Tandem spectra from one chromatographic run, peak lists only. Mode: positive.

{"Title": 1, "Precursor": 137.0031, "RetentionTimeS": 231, "mz": [95.0094, 86.9918, 95.9986, 86.0043, 104.0141, 96.9994, 125.0098, 77.9531, 86.9654, 105.0004], "y": [100, 79, 72, 40, 33, 17, 14, 10, 9, 7]}

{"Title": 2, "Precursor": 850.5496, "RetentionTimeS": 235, "mz": [83.0479, 299.2013, 281.1905, 271.2065, 399.2553, 255.1762, 197.1354, 253.1964, 300.2079, 119.0870], "y": [100, 93, 55, 53, 46, 33, 32, 29, 27, 25]}

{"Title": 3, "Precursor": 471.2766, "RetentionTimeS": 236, "mz": [471.2733, 371.2197, 372.2268, 453.2580, 441.2623, 341.2055, 133.1012, 107.0856, 205.0871, 320.1608], "y": [100, 62, 10, 6, 5, 4, 4, 3, 3, 3]}

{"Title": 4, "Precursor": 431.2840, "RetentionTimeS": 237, "mz": [83.0482, 281.1935, 195.1132, 143.0837, 105.0710, 129.0703, 201.1651, 183.1191, 197.1303, 145.0997], "y": [100, 60, 44, 42, 42, 37, 35, 34, 34, 30]}

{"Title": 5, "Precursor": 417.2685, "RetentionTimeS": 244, "mz": [83.0481, 299.2003, 281.1911, 157.1017, 119.0867, 145.1015, 271.2039, 197.1338, 105.0705, 171.1178], "y": [100, 59, 57, 49, 46, 44, 34, 34, 34, 30]}

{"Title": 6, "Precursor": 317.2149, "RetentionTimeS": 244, "mz": [119.0877, 299.2006, 91.0528, 255.1766, 145.0985, 95.0528, 142.0763, 173.1355, 271.2018, 160.0900], "y": [100, 67, 45, 33, 32, 30, 28, 28, 28, 27]}

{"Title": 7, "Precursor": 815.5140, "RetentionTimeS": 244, "mz": [399.2574, 83.0480, 439.2486, 299.2025, 255.1754, 144.0894, 229.1635, 397.2411, 289.1604, 382.2439], "y": [100, 93, 63, 37, 25, 24, 22, 21, 20, 19]}

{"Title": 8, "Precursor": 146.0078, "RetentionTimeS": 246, "mz": [95.0087, 86.9925, 104.0124, 76.9961, 96.0009, 107.9963, 86.0014, 90.9372, 99.0047, 119.9240], "y": [100, 39, 30, 30, 20, 15, 12, 12, 10, 9]}

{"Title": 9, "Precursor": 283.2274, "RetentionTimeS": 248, "mz": [265.0883, 178.0789, 165.0683, 152.0607, 141.0157, 83.0888, 139.1097, 179.0382, 161.0235, 279.0166], "y": [100, 60, 43, 20, 19, 19, 19, 15, 14, 12]}

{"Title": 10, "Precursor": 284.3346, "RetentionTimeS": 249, "mz": [284.3316, 266.0894, 179.0829, 180.0894, 210.1030, 166.0772, 238.0966, 167.0827, 178.0790, 165.0721], "y": [100, 52, 21, 11, 6, 5, 5, 5, 4, 3]}

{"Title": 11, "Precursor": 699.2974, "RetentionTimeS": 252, "mz": [361.1424, 305.0772, 343.1287, 362.1444, 363.1599, 344.1349, 343.1635, 223.0719, 133.1010, 145.0600], "y": [100, 33, 20, 15, 11, 7, 6, 5, 5, 4]}

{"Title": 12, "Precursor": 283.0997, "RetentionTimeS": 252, "mz": [178.0789, 265.0857, 179.0357, 165.0694, 179.0874, 166.0785, 197.0455, 149.0229, 121.0269, 176.0622], "y": [100, 81, 71, 41, 32, 26, 18, 15, 11, 10]}

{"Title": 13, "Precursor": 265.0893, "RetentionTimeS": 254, "mz": [178.0791, 179.0862, 165.0706, 265.0901, 152.0620, 235.0751, 177.0707, 247.0851, 194.0705, 209.0938], "y": [100, 74, 65, 49, 30, 22, 19, 10, 9, 9]}

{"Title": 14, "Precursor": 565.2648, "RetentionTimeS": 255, "mz": [265.0869, 239.1077, 167.0341, 321.1490, 295.1682, 266.0892, 179.0861, 187.0769, 227.1045, 240.1132], "y": [100, 64, 32, 30, 27, 21, 19, 17, 14, 11]}

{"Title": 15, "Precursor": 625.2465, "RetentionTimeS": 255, "mz": [295.0972, 296.0992, 191.0343, 253.0868, 131.0498, 265.0859, 192.0409, 589.2239, 297.1037, 607.2371], "y": [100, 35, 35, 27, 21, 15, 11, 11, 9, 6]}

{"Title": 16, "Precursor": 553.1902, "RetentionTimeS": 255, "mz": [265.0858, 179.0341, 283.0969, 266.0906, 197.0461, 179.0841, 284.1019, 235.0757, 237.0929, 178.0835], "y": [100, 38, 33, 11, 11, 10, 10, 8, 7, 5]}

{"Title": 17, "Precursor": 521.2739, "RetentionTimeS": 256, "mz": [227.1077, 239.1066, 295.1668, 228.1113, 281.1586, 177.0692, 121.0658, 195.0820, 179.0873, 166.0770], "y": [100, 61, 15, 11, 10, 9, 9, 9, 8, 8]}

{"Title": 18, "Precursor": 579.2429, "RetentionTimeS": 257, "mz": [417.1341, 579.2427, 521.1971, 418.1383, 251.1072, 415.1208, 457.1664, 179.0341, 105.0703, 561.2253], "y": [100, 60, 35, 27, 27, 25, 22, 21, 17, 16]}

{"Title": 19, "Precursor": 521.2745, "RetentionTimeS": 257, "mz": [227.1076, 239.1078, 281.1501, 521.2731, 295.1734, 166.0770, 117.0714, 91.0553, 228.1185, 194.0770], "y": [100, 76, 25, 21, 16, 14, 13, 13, 12, 11]}

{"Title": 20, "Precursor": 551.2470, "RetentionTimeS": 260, "mz": [281.1537, 105.0702, 233.0817, 373.1065, 255.1366, 477.1708, 282.1614, 337.1431, 177.0876, 391.1179], "y": [100, 46, 34, 26, 23, 22, 21, 16, 16, 15]}

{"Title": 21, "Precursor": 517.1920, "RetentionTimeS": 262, "mz": [163.0407, 461.1251, 181.0506, 329.0681, 271.0610, 311.0592, 131.0490, 417.1302, 133.0261, 462.1250], "y": [100, 98, 46, 35, 32, 31, 29, 25, 23, 20]}

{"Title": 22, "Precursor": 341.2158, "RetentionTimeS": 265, "mz": [83.0485, 83.0313, 156.8890, 105.0288, 300.0343, 174.9539, 229.1048, 199.1371, 233.0848, 236.9578], "y": [100, 13, 12, 11, 11, 10, 10, 10, 9, 9]}

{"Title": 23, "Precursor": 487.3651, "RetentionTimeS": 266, "mz": [487.3619, 179.0347, 365.1744, 469.2377, 383.1862, 197.0473, 470.2416, 283.0952, 384.1915, 147.1172], "y": [100, 12, 6, 6, 4, 4, 3, 3, 2, 1]}

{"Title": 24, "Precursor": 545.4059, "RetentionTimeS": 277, "mz": [545.4041, 119.0868, 163.1475, 529.4954, 121.1009, 465.8517, 510.4748, 109.0963, 265.0919, 511.1260], "y": [100, 9, 3, 3, 2, 2, 2, 2, 2, 1]}

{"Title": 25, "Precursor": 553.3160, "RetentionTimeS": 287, "mz": [363.1713, 251.0485, 307.1090, 419.2337, 475.3027, 364.1758, 420.2369, 308.1102, 419.1826, 252.0520], "y": [100, 85, 60, 56, 26, 14, 11, 9, 7, 6]}

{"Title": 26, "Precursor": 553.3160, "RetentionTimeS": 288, "mz": [251.0478, 363.1729, 307.1104, 419.2368, 475.2965, 364.1751, 308.1145, 420.2371, 252.0477, 269.0630], "y": [100, 80, 63, 57, 47, 25, 14, 11, 10, 9]}

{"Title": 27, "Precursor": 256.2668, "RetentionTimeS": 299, "mz": [178.9496, 84.0815, 184.1176, 72.9479, 158.9409, 139.9207, 137.9648, 149.9473, 135.9684, 195.9636], "y": [100, 98, 54, 47, 44, 39, 38, 34, 32, 32]}

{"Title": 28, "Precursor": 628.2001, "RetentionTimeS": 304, "mz": [223.0655, 299.0602, 225.0439, 355.0706, 285.0104, 371.1029, 356.0740, 149.0480, 91.0567, 359.0274], "y": [100, 95, 84, 79, 78, 49, 28, 26, 25, 20]}

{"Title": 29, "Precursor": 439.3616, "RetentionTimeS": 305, "mz": [95.0851, 439.3582, 109.1016, 240.2411, 119.0850, 133.1041, 191.1807, 107.0858, 121.1021, 161.1334], "y": [100, 98, 76, 59, 59, 53, 51, 48, 48, 45]}

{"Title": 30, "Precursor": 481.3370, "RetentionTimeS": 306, "mz": [403.2995, 481.3368, 171.1167, 145.1018, 449.3049, 109.1032, 157.1018, 147.1157, 177.1646, 375.3107], "y": [100, 78, 69, 56, 54, 40, 36, 33, 31, 29]}

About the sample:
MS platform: Maxis II HD Bruker q-TOF
This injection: run type: standard
Study: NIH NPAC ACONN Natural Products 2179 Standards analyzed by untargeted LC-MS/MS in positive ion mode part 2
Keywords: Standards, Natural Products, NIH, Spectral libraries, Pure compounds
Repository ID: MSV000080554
